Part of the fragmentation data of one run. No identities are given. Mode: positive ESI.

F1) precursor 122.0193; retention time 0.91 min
122.0192 100.0
97.0076 21.1
78.9973 5.8
84.9598 4.9
99.0035 3.7
104.0088 3.6
60.9869 3.2
116.9662 2.9
72.9373 1.9
80.9453 1.1

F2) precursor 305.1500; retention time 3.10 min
159.0840 100.0
287.1426 28.7
127.1118 26.0
162.0221 22.4
179.0485 11.2
76.0217 9.2
193.7696 6.1
72.9112 4.8

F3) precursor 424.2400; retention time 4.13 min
424.2392 100.0
379.0946 10.2
222.2797 8.1
59.0228 7.0

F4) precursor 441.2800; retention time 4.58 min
441.2845 100.0
323.1474 10.4
353.1585 10.1
169.0476 9.6
112.1124 2.8
342.1584 2.3
194.1422 2.1
65.9749 2.0

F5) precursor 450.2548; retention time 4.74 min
450.2544 100.0
319.1539 19.9
158.0512 10.1
217.9570 9.8
184.0737 8.6
104.0444 8.4
178.2191 8.3
191.9096 8.3
51.9408 7.4

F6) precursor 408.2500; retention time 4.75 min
408.2448 100.0
129.0548 49.5
151.1125 9.8
205.0864 9.1
99.0806 7.0

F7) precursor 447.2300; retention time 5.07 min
447.2356 100.0
319.1517 67.1
320.1528 5.2
226.3160 4.1
111.7191 3.8
199.4986 3.6
70.6594 3.3
138.4598 3.1
68.3263 2.9
60.2430 2.9

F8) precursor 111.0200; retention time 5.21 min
88.0044 100.0
87.0042 99.6
97.0097 48.9
70.9583 45.1
70.9422 34.4
77.9991 20.0
69.9344 19.3
89.0020 16.2
88.9525 14.6
88.9685 13.3

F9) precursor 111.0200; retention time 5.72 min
87.0042 100.0
88.0044 88.0
97.0096 44.6
70.9582 29.5
70.9422 26.1
77.9991 17.2
89.0021 14.0
69.9344 11.2
88.9686 9.9
88.9525 7.9

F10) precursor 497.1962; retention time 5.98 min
479.1878 100.0
343.1943 81.6
210.9677 44.2
154.9417 34.1
228.9789 31.7
136.9314 29.1
172.9525 28.2
497.1966 26.3
184.0729 19.6
344.1994 8.1

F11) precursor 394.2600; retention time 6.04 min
394.2644 100.0
184.0735 8.1
180.0844 5.3
88.9893 5.1
95.0522 4.6
54.9160 4.3

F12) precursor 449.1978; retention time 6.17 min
449.1983 100.0
172.9525 54.1
154.9420 47.6
228.9785 31.1
210.9688 25.5
431.1848 12.8
136.9311 12.6
190.9638 8.6
91.9138 6.3
248.9132 6.0

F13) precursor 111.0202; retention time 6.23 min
87.0042 100.0
88.0044 85.0
97.0096 37.7
70.9421 19.3
70.9582 19.2
77.9990 15.5
89.0019 13.5
96.0094 8.0
69.9343 7.5
88.9525 6.0

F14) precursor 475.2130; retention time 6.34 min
475.2135 100.0
172.9521 45.5
154.9416 44.9
210.9688 27.9
228.9794 20.9
136.9314 20.1
457.2065 19.8
433.1992 14.6
192.9575 7.7
190.9621 5.6

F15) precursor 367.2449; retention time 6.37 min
367.2467 100.0
308.2583 37.5
71.0859 12.5
203.9264 7.7
331.1326 6.7
238.9810 6.2
188.1576 5.9
63.9576 5.5

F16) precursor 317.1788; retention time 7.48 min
317.1787 100.0
145.1004 3.2
91.0540 2.9
56.9651 2.8
93.0700 2.2
90.8650 2.1
123.8714 1.9
85.1168 1.7

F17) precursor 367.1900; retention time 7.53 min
303.1468 100.0
189.0056 57.6
321.1573 55.7
173.0105 52.6
174.9901 52.1
158.9952 35.8
116.9720 35.6
177.0063 25.0
145.0158 16.0
116.9847 14.8

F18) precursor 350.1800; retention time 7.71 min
309.1513 100.0
327.1604 84.5
307.1352 61.1
72.9374 25.7
308.1481 9.9
229.0533 7.7
339.1786 6.5
134.8555 6.3
61.9648 5.0

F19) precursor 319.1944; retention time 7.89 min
319.1941 100.0
56.9653 11.1
91.9118 3.7
234.9641 2.6
186.0605 2.5
71.9525 2.5
94.9796 2.4

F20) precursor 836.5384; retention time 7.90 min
184.0737 100.0
86.0967 46.4
146.9824 23.0
653.4707 9.4
382.3537 7.2
707.8197 5.6
389.2207 5.6
77.0915 5.4
656.4257 5.4
199.9859 5.3

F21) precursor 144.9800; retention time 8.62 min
121.9662 100.0
62.9295 20.2
103.9556 10.7
120.9650 5.0
144.9823 3.1

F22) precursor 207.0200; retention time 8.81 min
115.9641 100.0
133.9746 25.7
184.0016 10.5
165.9910 6.0
116.9720 4.8
113.9635 4.4
156.9907 3.1
114.9649 2.2

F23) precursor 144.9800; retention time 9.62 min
121.9662 100.0
62.9295 18.8
103.9557 11.7
120.9651 2.8
144.9822 2.7

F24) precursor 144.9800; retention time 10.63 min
121.9662 100.0
62.9295 21.2
103.9556 11.6
144.9830 3.1

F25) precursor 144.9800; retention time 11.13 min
121.9662 100.0
62.9295 19.8
103.9555 10.6
144.9820 3.3

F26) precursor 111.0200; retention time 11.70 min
70.0654 100.0
87.0041 38.6
88.0044 12.0

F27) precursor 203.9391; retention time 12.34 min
203.9385 100.0
185.9276 38.4
180.8871 15.2
52.9300 3.8

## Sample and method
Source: Mus musculus
Mass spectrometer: Q Exactive
Extract: methanol-water (1:1)
Sex: female
Method: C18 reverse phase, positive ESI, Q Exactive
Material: ovary
Study: ABX 3D Mouse Plates 17-21
